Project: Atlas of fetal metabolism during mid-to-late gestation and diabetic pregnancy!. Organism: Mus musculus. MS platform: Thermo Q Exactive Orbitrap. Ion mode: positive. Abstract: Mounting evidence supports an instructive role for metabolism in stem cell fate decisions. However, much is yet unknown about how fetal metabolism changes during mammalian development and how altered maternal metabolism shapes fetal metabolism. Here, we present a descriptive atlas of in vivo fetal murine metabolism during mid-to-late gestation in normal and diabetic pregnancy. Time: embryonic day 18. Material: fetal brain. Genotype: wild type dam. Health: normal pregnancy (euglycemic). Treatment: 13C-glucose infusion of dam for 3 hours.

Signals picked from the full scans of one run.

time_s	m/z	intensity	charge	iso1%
265	188.0910	3.3e4	-	-
265	326.1794	3.1e4	-	-
265	168.0760	3.1e4	-	-
265	258.0933	3.0e4	-	-
265	184.0582	2.8e4	-	-
265	273.0828	2.7e4	-	-
265	212.1216	2.0e4	-	-
265	157.0601	1.8e4	-	-
265	224.1268	1.5e4	-	-
268	217.0672	2.0e5	-	-
268	295.0647	1.5e5	-	-
268	350.1901	1.2e5	1	30
268	345.1286	1.2e5	-	-
268	136.0751	7.9e4	-	-
268	173.1277	5.2e4	-	-
268	324.1272	4.5e4	-	-
268	137.0398	4.0e4	-	-
268	174.0543	3.3e4	-	-
268	210.0782	3.0e4	-	-
268	144.1200	2.7e4	-	-
268	163.0859	2.1e4	-	-
268	422.1819	2.0e4	-	-
268	311.0383	1.8e4	-	-
268	263.1952	1.7e4	-	-
268	325.1416	1.6e4	-	-
268	120.0440	1.6e4	-	-
268	237.1221	1.2e4	-	-
271	132.1057	2.0e5	-	-
271	132.0914	1.1e5	-	-
271	420.1775	1.0e5	-	-
271	244.0882	7.1e4	-	-
271	132.1138	7.1e4	-	-
271	204.1016	6.9e4	-	-
271	165.0854	5.7e4	-	-
271	176.0649	4.0e4	-	-
271	247.0466	3.7e4	-	-
271	427.1798	3.0e4	-	-
271	243.1691	2.8e4	-	-
271	186.0865	2.7e4	-	-
271	452.1647	2.4e4	-	-
271	152.0698	2.4e4	-	-
271	455.2207	2.1e4	-	-
271	210.0886	2.0e4	-	-
271	251.0531	1.7e4	-	-
271	373.1613	1.7e4	-	-
274	204.1300	1.4e5	-	-
274	187.1069	1.2e5	-	-
274	198.0864	9.4e4	-	-
274	76.0760	8.0e4	-	-
274	200.1750	7.3e4	-	-
274	204.1416	6.0e4	-	-
274	342.3095	5.2e4	-	-
274	190.0815	4.7e4	-	-
274	132.0564	3.6e4	-	-
274	377.1155	3.0e4	-	-
274	197.0773	2.7e4	-	-
274	269.1358	2.5e4	-	-
274	444.2678	2.5e4	-	-
274	346.1086	2.4e4	-	-
274	322.1591	2.2e4	-	-
274	449.2215	2.0e4	-	-
274	366.2098	1.9e4	-	-
274	253.0547	1.9e4	-	-
274	302.2056	1.9e4	-	-
278	205.1201	1.0e5	-	-
278	102.0662	7.8e4	-	-
278	413.1393	6.4e4	-	-
278	122.0687	5.1e4	-	-
278	206.1387	5.0e4	-	-
278	353.2001	4.1e4	-	-
278	257.0521	4.1e4	-	-
278	370.1134	3.7e4	-	-
278	203.8893	2.6e4	-	-
278	74.0968	2.2e4	-	-
278	86.0879	1.7e4	-	-
278	81.0449	1.6e4	-	-
278	117.0657	1.5e4	-	-
281	204.1321	1.9e5	-	-
281	133.0987	1.6e5	-	-
281	132.1211	1.2e5	-	-
281	132.1228	8.3e4	-	-
281	133.1071	8.2e4	-	-
281	514.3095	6.6e4	1	36
281	204.1996	6.0e4	-	-
281	204.1630	5.8e4	-	-
281	321.0400	3.8e4	-	-
281	132.2223	3.3e4	-	-
281	413.3713	3.2e4	-	-
281	388.1327	2.6e4	-	-
281	204.3543	2.4e4	-	-
281	327.1647	2.3e4	-	-
281	471.2038	2.3e4	-	-
281	387.1508	2.2e4	-	-
284	85.0279	8.3e4	-	-
284	150.0079	8.3e4	-	-
284	127.1227	6.4e4	-	-
284	145.0489	5.4e4	-	-
284	206.1622	5.4e4	-	-
284	204.0457	5.3e4	-	-
284	174.1117	4.6e4	-	-
284	205.1581	3.8e4	-	-
284	300.1190	3.5e4	-	-
284	121.0859	2.9e4	-	-
284	392.1460	2.6e4	-	-
284	213.0745	2.4e4	-	-
284	444.2348	1.7e4	-	-
287	320.1798	1.6e5	1	14
287	130.0494	1.5e5	-	-
287	186.1116	6.8e4	-	-
287	164.0910	5.2e4	-	-
287	236.1117	2.8e4	-	-
287	349.1087	2.3e4	-	-
287	299.1699	2.1e4	-	-
290	118.0772	1.8e5	-	-
290	204.0877	1.5e5	-	-
290	150.0394	1.3e5	-	-
290	150.0658	1.1e5	-	-
290	202.1178	1.0e5	-	-
290	388.1879	9.1e4	-	-
290	150.0823	9.1e4	-	-
290	400.1808	8.5e4	-	-
290	217.1171	7.6e4	-	-
290	194.0214	6.8e4	-	-
290	172.0395	6.0e4	-	-
290	172.0596	5.4e4	-	-
290	204.1606	5.3e4	-	-
290	150.0478	4.8e4	-	-
290	206.1594	4.6e4	-	-
290	368.1466	4.3e4	-	-
290	321.2002	4.0e4	-	-
290	446.0677	3.4e4	-	-
290	205.1176	3.2e4	-	-
290	191.1018	3.1e4	-	-
290	251.1578	2.9e4	-	-
290	166.0524	2.8e4	-	-
290	184.0631	2.6e4	-	-
290	252.0471	2.6e4	-	-
290	405.1080	2.3e4	-	-
290	193.1539	2.3e4	-	-
290	532.2657	2.2e4	-	-
290	169.1328	2.1e4	-	-
290	194.0972	2.1e4	-	-
290	192.0962	1.7e4	-	-
293	307.0422	1.8e5	1	16
293	418.1369	1.3e5	-	-
293	235.1640	1.3e5	-	-
293	132.1424	1.2e5	-	-
293	445.1625	1.1e5	-	-
293	102.0550	8.1e4	-	-
293	338.1359	7.3e4	-	-
293	227.0628	5.8e4	-	-
293	405.1568	5.1e4	-	-
293	502.1550	4.2e4	-	-
293	363.1397	3.6e4	-	-
293	227.0416	3.1e4	-	-
293	320.1621	2.5e4	-	-
296	118.0805	1.6e5	-	-
296	118.1199	1.6e5	-	-
296	118.0944	1.6e5	-	-
296	341.1338	8.8e4	-	-
296	150.0497	8.6e4	-	-
296	150.0443	7.6e4	-	-
296	150.0696	6.9e4	-	-
296	118.0502	6.2e4	-	-
296	176.1386	5.4e4	-	-
296	150.0677	5.3e4	-	-
296	118.1880	4.8e4	-	-
296	113.9634	2.9e4	-	-
296	178.0347	1.7e4	-	-
300	118.0759	1.8e5	-	-
300	119.0158	1.6e5	-	-
300	118.0929	1.3e5	-	-
300	150.0092	1.3e5	-	-
300	136.0420	1.1e5	-	-
300	191.0929	1.1e5	-	-
300	118.0653	1.1e5	-	-
300	362.1475	7.0e4	-	-
300	354.1461	5.4e4	-	-
300	393.1751	5.0e4	-	-
300	212.0716	4.7e4	-	-
300	118.1894	4.5e4	-	-
300	336.1749	2.9e4	-	-
300	105.0562	2.8e4	-	-
300	205.0752	2.6e4	-	-
300	142.0644	2.4e4	-	-
300	288.1903	2.4e4	-	-
300	480.1737	2.1e4	-	-
303	192.1588	1.7e5	-	-
303	150.0627	1.3e5	-	-
303	170.0593	1.2e5	-	-
303	431.1669	8.3e4	1	37
303	132.0805	8.2e4	-	-
303	249.0597	7.5e4	-	-
303	268.1025	5.2e4	-	-
303	443.2265	4.9e4	-	-
303	205.0185	4.7e4	-	-
303	188.0972	4.1e4	-	-
303	310.1745	3.9e4	-	-
303	170.9691	3.5e4	-	-
303	176.1273	3.4e4	-	-
303	106.0496	3.2e4	-	-
303	495.1571	2.6e4	-	-
303	438.1645	2.5e4	-	-
303	252.1614	2.5e4	-	-
303	354.1309	2.1e4	-	-
303	217.1787	1.8e4	-	-
303	280.1609	1.6e4	-	-
303	275.1585	1.5e4	-	-
306	213.1222	2.1e5	1	13
306	159.0910	1.5e5	-	-
306	118.0654	1.1e5	-	-
306	118.0691	1.1e5	-	-
306	375.2008	8.8e4	-	-
306	206.0938	8.2e4	-	-
306	423.1809	7.7e4	-	-
306	218.1126	7.0e4	-	-
306	182.0475	5.0e4	-	-
306	114.0547	4.6e4	-	-
306	132.0651	4.5e4	-	-
306	130.0641	4.2e4	-	-
306	201.0862	4.1e4	-	-
306	132.1407	3.9e4	-	-
306	406.1796	3.5e4	-	-
306	420.1950	3.1e4	-	-
306	274.1746	2.9e4	-	-
306	160.0749	2.7e4	-	-
306	129.0655	2.5e4	-	-
306	155.0443	2.2e4	-	-
306	74.0235	2.1e4	-	-
306	223.1067	2.1e4	-	-
306	174.1270	1.7e4	-	-
306	126.0657	1.7e4	-	-
306	223.0950	1.6e4	-	-
309	118.1011	2.0e5	-	-
309	205.0653	1.1e5	-	-
309	261.1430	7.6e4	-	-
309	118.0967	7.3e4	-	-
309	199.0626	7.0e4	-	-
309	191.0542	5.8e4	-	-
309	372.1494	5.2e4	-	-
309	138.0368	4.7e4	-	-
309	188.0413	4.1e4	-	-
309	205.1731	3.7e4	-	-
309	227.1127	3.7e4	-	-
309	138.0592	3.2e4	-	-
309	143.0720	3.1e4	-	-
309	257.1230	3.0e4	-	-
309	205.1101	2.9e4	-	-
309	215.1630	2.4e4	-	-
309	121.0392	2.2e4	-	-
312	245.1595	1.4e5	-	-
312	212.0627	1.1e5	-	-
312	350.1015	1.1e5	-	-
312	308.1588	7.8e4	-	-
312	332.1450	6.7e4	-	-
312	327.0062	5.2e4	-	-
312	232.1167	5.0e4	-	-
312	212.1075	4.3e4	-	-
312	205.1175	3.6e4	-	-
312	261.1795	2.9e4	-	-
312	456.1014	2.7e4	-	-
312	208.0808	1.6e4	-	-
312	186.1481	1.4e4	-	-
315	434.1198	1.4e5	1	17
315	218.0777	9.7e4	-	-
315	147.0759	7.6e4	-	-
315	423.0769	5.1e4	-	-
315	111.0551	5.1e4	-	-
315	245.0150	4.7e4	-	-
315	512.1708	4.3e4	-	-
315	295.1273	3.9e4	-	-
315	138.0712	3.9e4	-	-
315	426.1847	3.6e4	-	-
315	197.0576	3.3e4	-	-
315	216.0291	2.6e4	-	-
315	401.0950	2.5e4	-	-
315	239.0069	2.4e4	-	-
315	301.1489	1.9e4	-	-
315	122.0808	1.5e4	-	-
315	107.0701	1.4e4	-	-
318	448.1801	8.4e4	-	-
318	304.1139	6.1e4	-	-
318	162.1117	5.2e4	-	-
318	244.1166	2.9e4	-	-
318	445.0586	2.4e4	-	-
318	278.1332	2.4e4	-	-
318	401.2456	2.3e4	-	-
318	325.1587	2.3e4	-	-
318	301.0098	2.3e4	-	-
318	95.0604	1.3e4	-	-
321	224.1118	2.0e5	1	9
321	220.1168	1.7e5	-	-
321	217.1537	1.2e5	-	-
321	204.1338	8.7e4	-	-
321	112.0868	6.9e4	-	-
321	359.1826	5.8e4	-	-
321	444.1355	4.9e4	-	-
321	260.0686	3.6e4	-	-
321	146.0264	2.3e4	-	-
321	227.0685	2.2e4	-	-
321	429.2432	2.2e4	-	-
321	134.1002	1.7e4	-	-
321	244.1359	1.5e4	-	-
321	180.1011	1.5e4	-	-
321	212.3420	1.5e4	-	-
321	231.1155	1.3e4	-	-
324	222.0961	1.7e5	1	10
324	158.0441	7.5e4	-	-
324	212.1108	7.1e4	-	-
324	188.1273	6.9e4	-	-
324	197.0525	4.9e4	-	-
324	215.1380	4.4e4	-	-
324	212.0528	3.5e4	-	-
324	168.0681	3.4e4	-	-
324	238.1272	2.4e4	-	-
324	266.1221	2.4e4	-	-
324	104.0591	2.3e4	-	-
324	230.1125	2.0e4	-	-
324	213.1588	1.7e4	-	-
324	172.1091	1.4e4	-	-
328	212.0605	1.6e5	-	-
328	212.1252	1.4e5	-	-
328	204.0858	1.4e5	-	-
328	217.0671	9.2e4	1	13
328	244.0786	8.3e4	-	-
328	118.1035	7.2e4	-	-
328	339.1744	6.8e4	-	-
328	238.0732	6.0e4	-	-
328	292.1486	5.5e4	-	-
328	177.0861	4.9e4	-	-
328	130.0790	4.9e4	-	-
328	212.1373	4.8e4	-	-
328	186.0753	3.2e4	-	-
328	245.0886	3.0e4	-	-
328	398.1648	2.4e4	-	-
328	182.1016	2.3e4	-	-
328	211.8485	1.6e4	-	-
328	215.1017	1.4e4	-	-
331	356.2160	1.5e5	1	19
331	212.0857	1.4e5	-	-
331	118.0944	1.2e5	-	-
331	130.0693	1.0e5	-	-
331	330.1294	7.2e4	-	-
331	334.1742	5.7e4	-	-
331	252.0852	5.7e4	-	-
331	212.0717	5.6e4	-	-
331	245.0756	5.3e4	-	-
331	212.1144	5.0e4	-	-
331	288.2014	4.9e4	-	-
331	155.0096	4.9e4	-	-
331	130.0942	4.6e4	-	-
331	282.0472	4.4e4	-	-
331	164.0731	4.3e4	-	-
331	272.0878	3.4e4	-	-
331	212.0772	3.2e4	-	-
331	130.0748	3.0e4	-	-
331	312.1636	2.8e4	-	-
331	435.2059	2.7e4	-	-
331	198.1228	2.1e4	-	-
331	260.1955	2.1e4	-	-
331	172.0361	2.0e4	-	-
331	400.1126	1.8e4	-	-
334	373.1697	1.9e5	1	18
334	436.1904	1.3e5	1	20
334	212.0743	6.5e4	-	-
334	130.0458	6.2e4	-	-
334	131.0829	5.9e4	-	-
334	378.1310	5.7e4	-	-
334	304.1485	4.6e4	-	-
334	341.0937	4.6e4	-	-
334	500.2939	3.7e4	-	-
334	196.0959	2.8e4	-	-
334	247.1276	2.3e4	-	-
334	196.0628	2.2e4	-	-
334	81.0450	2.2e4	-	-
334	222.1076	2.2e4	-	-
334	112.0755	1.9e4	-	-
334	510.1413	1.9e4	-	-
334	374.2116	1.7e4	-	-
334	176.9916	1.6e4	-	-
334	168.0649	1.5e4	-	-
337	84.0810	2.0e5	-	-
337	448.1904	1.2e5	1	19
337	194.1014	1.1e5	-	-
337	300.1901	8.7e4	1	15
337	244.1097	8.1e4	-	-
337	368.2159	7.9e4	-	-
337	351.1742	5.6e4	-	-
337	171.0888	4.7e4	-	-
337	352.1690	4.6e4	-	-
337	477.1600	3.9e4	-	-
337	170.1166	3.6e4	-	-
337	162.0493	3.4e4	-	-
337	283.0311	3.3e4	-	-
337	200.1206	2.8e4	-	-
337	269.1340	2.5e4	-	-
340	152.0560	1.9e5	-	-
340	118.1205	1.4e5	-	-
340	130.0806	1.3e5	-	-
340	130.0908	1.2e5	-	-
